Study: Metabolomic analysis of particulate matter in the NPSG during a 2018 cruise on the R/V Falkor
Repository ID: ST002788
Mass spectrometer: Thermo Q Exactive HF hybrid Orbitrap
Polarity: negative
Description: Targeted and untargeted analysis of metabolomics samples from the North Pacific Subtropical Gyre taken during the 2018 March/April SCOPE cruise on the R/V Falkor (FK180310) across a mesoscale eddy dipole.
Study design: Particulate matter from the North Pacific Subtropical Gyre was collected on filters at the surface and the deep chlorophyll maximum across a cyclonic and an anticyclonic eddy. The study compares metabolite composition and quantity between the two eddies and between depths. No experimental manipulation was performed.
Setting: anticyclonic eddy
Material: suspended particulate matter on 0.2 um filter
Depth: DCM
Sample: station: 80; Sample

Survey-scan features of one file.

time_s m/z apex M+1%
403 227.340 2.1e5 -
403 124.051 1.8e5 -
403 172.023 1.7e5 -
403 127.075 1.2e5 -
404 191.092 1.4e5 -
404 345.156 1.4e5 -
405 162.066 1.6e5 -
405 60.974 1.4e5 -
405 125.899 1.2e5 -
406 114.935 5.9e5 -
406 134.035 4.5e5 -
406 86.024 3.3e5 -
406 110.035 2.4e5 -
406 111.055 2.3e5 -
406 114.019 1.7e5 -
406 99.019 1.7e5 -
406 125.035 1.5e5 -
406 151.039 1.3e5 -
406 190.974 1.1e5 -
406 344.980 8.1e4 -
407 74.024 1.5e5 -
407 124.998 1.5e5 -
407 206.075 1.3e5 -
407 213.113 1.0e5 -
408 61.017 6.2e5 -
408 227.201 1.8e5 -
408 247.082 1.6e5 -
408 215.129 1.0e5 -
409 60.869 5.1e5 -
409 60.974 2.2e5 -
409 117.018 1.7e5 -
411 114.935 5.0e5 -
411 61.017 3.2e5 -
411 134.981 1.6e5 -
411 299.150 1.5e5 -
411 169.086 1.1e5 -
412 311.169 1.3e5 -
412 111.019 9.5e4 -
413 64.000 1.3e5 -
414 129.055 5.5e5 -
414 129.018 4.4e5 -
414 217.071 2.0e5 -
414 277.166 9.1e4 -
415 61.009 1.9e5 -
415 71.013 1.7e5 -
416 115.003 1.1e5 -
417 301.129 1.0e5 -
417 100.039 9.8e4 -
417 60.957 2.1e5 -
417 96.008 1.5e5 -
417 215.129 1.4e5 -
417 261.135 1.2e5 -
418 151.025 1.6e5 -
418 206.075 1.4e5 -
419 172.957 6.7e5 -
419 161.045 4.8e5 -
419 331.000 1.6e5 -
419 60.977 1.4e5 -
419 105.935 1.4e5 -
419 125.899 1.3e5 -
419 194.905 1.1e5 -
419 260.122 1.0e5 -
420 123.901 2.6e5 -
420 172.976 1.1e5 -
420 244.985 1.0e5 -
421 121.028 2.6e5 -
421 134.960 2.2e5 -
421 301.166 1.5e5 -
421 319.140 1.4e5 -
421 191.056 1.2e5 -
421 345.156 1.1e5 -
422 227.342 2.2e5 -
422 65.997 1.9e5 -
422 261.098 1.8e5 -
422 156.942 1.2e5 -
422 344.979 9.7e4 -
423 111.055 1.4e5 -
423 375.203 1.3e5 -
423 119.034 1.2e5 -
423 137.035 1.2e5 -
424 124.121 1.7e5 -
425 133.984 1.8e5 -
426 125.060 1.2e5 -
426 61.002 4.3e5 -
427 293.176 1.4e5 -
428 131.035 6.5e5 -
428 157.051 5.5e5 -
428 118.040 4.8e5 -
428 130.040 4.5e5 -
428 133.051 2.6e5 -
428 147.066 2.2e5 -
428 186.078 1.8e5 -
428 157.015 1.7e5 -
428 122.035 1.7e5 -
428 146.071 1.7e5 -
428 190.974 1.3e5 -
429 61.007 1.5e5 -
429 117.055 1.3e5 -
430 60.957 3.1e5 -
430 96.008 1.1e5 -
431 241.108 1.4e5 -
431 200.173 1.3e5 -
431 111.019 1.2e5 -
432 203.056 1.5e5 -
435 171.847 2.2e5 -
435 185.118 1.2e5 -
436 101.060 3.8e5 -
436 155.001 2.7e5 -
436 103.039 2.0e5 -
436 167.851 4.7e5 -
436 308.676 3.8e5 -
437 133.050 2.4e5 -
438 65.997 2.1e5 -
439 115.075 4.7e5 -
439 124.051 1.6e5 -
439 60.975 1.6e5 -
440 227.202 1.9e5 -
440 221.895 1.7e5 -
440 111.044 1.4e5 -
440 141.922 1.0e5 -
441 299.685 5.0e5 -
443 61.027 2.9e5 -
443 61.036 2.7e5 -
443 335.172 1.3e5 -
443 280.983 1.0e5 -
444 390.822 6.3e5 -
444 394.818 2.6e5 -
444 60.016 2.1e5 -
444 187.083 1.7e5 -
444 329.161 1.5e5 -
445 254.882 6.9e5 -
445 169.849 6.2e5 -
445 227.339 2.7e5 -
445 375.605 1.5e5 -
445 80.902 1.4e5 -
446 331.000 1.5e5 -
446 134.981 1.1e5 -
446 265.738 5.5e5 -
446 60.974 1.9e5 -
446 80.929 1.6e5 -
447 332.860 2.0e5 -
447 226.761 2.0e5 -
447 358.856 1.6e5 -
448 252.884 6.6e5 -
448 300.684 4.0e5 -
448 330.862 1.9e5 -
448 200.823 1.7e5 -
448 235.119 1.4e5 -
449 180.841 2.5e5 -
449 199.097 1.3e5 -
450 178.844 2.6e5 -
450 112.999 9.5e4 -
451 60.869 5.2e5 -
453 263.740 5.3e5 -
453 375.605 1.7e5 -
454 76.990 6.3e5 -
454 261.742 2.7e5 -
454 61.004 2.7e5 -
454 268.732 2.2e5 -
454 291.145 1.6e5 -
454 138.906 1.2e5 -
454 117.055 1.0e5 -
455 82.040 4.5e5 -
455 111.055 2.5e5 -
455 110.035 2.2e5 -
455 96.008 1.5e5 -
456 92.024 5.1e5 -
456 82.029 4.4e5 -
456 134.035 3.9e5 -
456 81.045 3.5e5 -
456 61.009 2.6e5 -
456 271.119 1.9e5 -
456 74.024 1.6e5 -
456 80.929 1.5e5 -
456 165.019 1.3e5 -
456 78.931 1.2e5 -
456 136.909 1.2e5 -
456 105.045 5.7e5 -
456 148.051 5.3e5 -
456 130.040 5.3e5 -
456 120.056 5.0e5 -
456 171.067 5.0e5 -
456 157.051 4.8e5 -
456 131.035 4.4e5 -
456 163.062 4.4e5 -
456 96.911 3.9e5 -
456 121.051 3.6e5 -
456 147.067 3.5e5 -
456 107.024 3.3e5 -
456 133.051 3.2e5 -
456 124.051 3.0e5 -
456 98.024 2.8e5 -
456 94.912 2.7e5 -
456 198.078 2.3e5 -
456 267.736 2.1e5 -
456 108.019 1.6e5 -
457 75.993 5.2e5 -
457 294.690 1.6e5 -
458 60.967 5.9e5 -
458 244.986 1.5e5 -
459 132.983 5.4e5 -
459 301.889 4.0e5 -
459 61.009 2.5e5 -
459 60.974 2.4e5 -
459 307.678 2.2e5 -
459 95.024 1.5e5 -
460 148.961 3.0e5 -
460 83.049 1.9e5 -
460 157.086 1.8e5 -
461 275.114 1.6e5 -
461 133.984 1.5e5 -
462 65.013 4.4e5 -
462 303.887 4.1e5 -
462 273.098 1.5e5 -
463 201.113 2.8e5 -
463 158.844 2.5e5 -
463 227.342 2.5e5 -
463 119.034 2.0e5 -
463 331.000 1.6e5 -
463 227.201 1.5e5 -
464 134.981 1.8e5 -
465 199.097 1.3e5 -
465 358.856 9.9e4 -
466 348.870 1.7e5 -
466 101.034 1.4e5 -
466 138.019 9.6e4 -
467 60.870 5.1e5 -
467 123.901 2.6e5 -
467 60.978 1.6e5 -
467 117.055 1.0e5 -
468 346.872 2.6e5 -
468 80.902 9.9e4 -
469 224.763 5.6e5 -
469 257.734 3.9e5 -
469 259.732 3.4e5 -
469 173.081 3.1e5 -
469 94.913 3.1e5 -
469 253.093 2.8e5 -
469 255.736 1.8e5 -
469 84.008 1.6e5 -
469 330.862 1.4e5 -
469 96.008 1.4e5 -
469 206.075 9.5e4 -
469 227.129 9.3e4 -
470 222.765 7.1e5 -
470 220.767 3.3e5 -
470 226.761 1.7e5 -
470 125.899 1.2e5 -
472 258.733 2.8e5 -
472 241.108 1.2e5 -
472 136.891 9.7e4 -
473 223.893 1.1e5 -
473 189.040 9.3e4 -
473 111.044 9.1e4 -
474 180.812 2.9e5 -
474 260.731 2.5e5 -
474 114.019 1.5e5 -
474 158.008 1.1e5 -
474 256.735 9.6e4 -
474 257.103 9.1e4 -
475 296.689 6.9e5 -
475 72.008 8.9e4 -
476 130.040 6.9e5 -
476 157.051 6.8e5 -
476 134.035 6.7e5 -
476 171.067 6.6e5 -
476 121.051 6.1e5 -
476 120.056 6.0e5 -
476 148.051 5.6e5 -
476 118.040 5.3e5 -
476 92.024 5.0e5 -
476 105.045 4.6e5 -
476 65.013 4.5e5 -
476 163.062 4.4e5 -
476 136.051 4.3e5 -
476 68.013 3.6e5 -
476 186.078 3.3e5 -
476 107.024 3.2e5 -
476 122.035 3.2e5 -
476 93.008 3.0e5 -
476 90.009 3.0e5 -
476 144.056 2.9e5 -
476 133.051 2.9e5 -
476 150.066 2.8e5 -
476 110.035 2.7e5 -
476 147.066 2.4e5 -
476 198.078 2.3e5 -
476 162.067 2.3e5 -
476 146.071 2.3e5 -
476 172.062 2.2e5 -
476 187.061 2.2e5 -
476 125.035 2.1e5 -
476 60.957 2.0e5 -
476 138.066 1.9e5 -
476 124.051 1.8e5 -
476 74.024 1.8e5 -
476 116.024 1.6e5 -
476 137.035 1.5e5 -
476 202.073 1.5e5 -
476 210.078 1.4e5 -
476 115.003 1.3e5 -
476 111.055 1.1e5 -
476 225.089 1.1e5 -
476 100.039 9.8e4 -
476 130.888 5.5e5 -
476 176.817 4.2e5 -
476 215.781 1.8e5 -
476 261.730 1.5e5 -
476 111.019 1.3e5 -
476 218.896 1.2e5 -
476 264.728 1.2e5 -
477 213.784 2.3e5 -
478 221.896 1.6e5 -
478 125.060 9.2e4 -
478 267.736 8.6e4 -
479 178.815 6.7e5 -
479 95.024 2.1e5 -
479 149.046 1.8e5 -
479 99.019 1.2e5 -
479 261.742 1.1e5 -
479 191.056 9.1e4 -
479 212.786 8.9e4 -
480 135.970 2.4e5 -
481 271.119 1.0e5 -
482 131.034 2.4e5 -
482 117.018 2.3e5 -
482 71.013 1.2e5 -
482 193.072 8.9e4 -
483 108.936 3.7e5 -
483 216.781 1.4e5 -
483 177.869 1.0e5 -
483 192.806 1.0e5 -
483 155.070 8.1e4 -
484 169.833 3.1e5 -
484 134.894 2.8e5 -
484 214.783 1.8e5 -
484 171.831 1.8e5 -
484 230.986 1.1e5 -
485 121.051 3.4e5 -
485 167.836 2.4e5 -
485 374.869 2.1e5 -
485 213.089 1.2e5 -
486 60.870 3.9e5 -
486 219.790 3.1e5 -
486 74.961 1.3e5 -
486 201.858 1.3e5 -
486 356.858 1.3e5 -
486 184.894 1.1e5 -
486 172.957 1.1e5 -
486 152.947 1.0e5 -
487 376.867 2.1e5 -
487 280.983 2.0e5 -
487 358.856 1.3e5 -
488 173.842 2.9e5 -
488 168.836 1.5e5 -
488 172.830 1.4e5 -
489 244.986 2.7e5 -
489 180.989 2.4e5 -
490 145.051 4.1e5 -
490 61.017 2.4e5 -
490 257.939 1.9e5 -
490 93.960 1.7e5 -
490 154.875 1.5e5 -
490 314.710 1.4e5 -
491 150.950 1.7e5 -
491 235.119 9.1e4 -
491 293.176 8.7e4 -
492 60.983 4.5e5 -
492 344.979 2.6e5 -
492 156.872 1.8e5 -
492 268.762 1.6e5 -
492 288.909 1.0e5 -
493 210.931 2.3e5 -
493 138.874 1.9e5 -
493 196.801 1.4e5 -
493 97.972 1.4e5 -
494 208.934 5.8e5 -
494 95.957 8.2e4 -
495 94.956 4.4e5 -
495 136.877 2.1e5 -
495 270.759 1.6e5 -
495 232.925 1.7e5 -
495 206.846 1.5e5 -
495 204.848 1.2e5 -
495 228.806 8.4e4 -
496 157.907 5.0e5 -
496 175.839 4.9e5 -
496 224.812 2.1e5 -
496 286.912 1.9e5 -
496 336.899 1.1e5 -
497 186.882 1.7e5 -
497 276.932 1.1e5 -
497 156.911 1.1e5 -
497 198.078 1.0e5 -
497 61.027 9.3e4 -
497 140.872 8.5e4 -
498 60.869 2.4e5 -
498 313.909 1.7e5 -
498 110.933 1.3e5 -
498 208.843 1.2e5 -
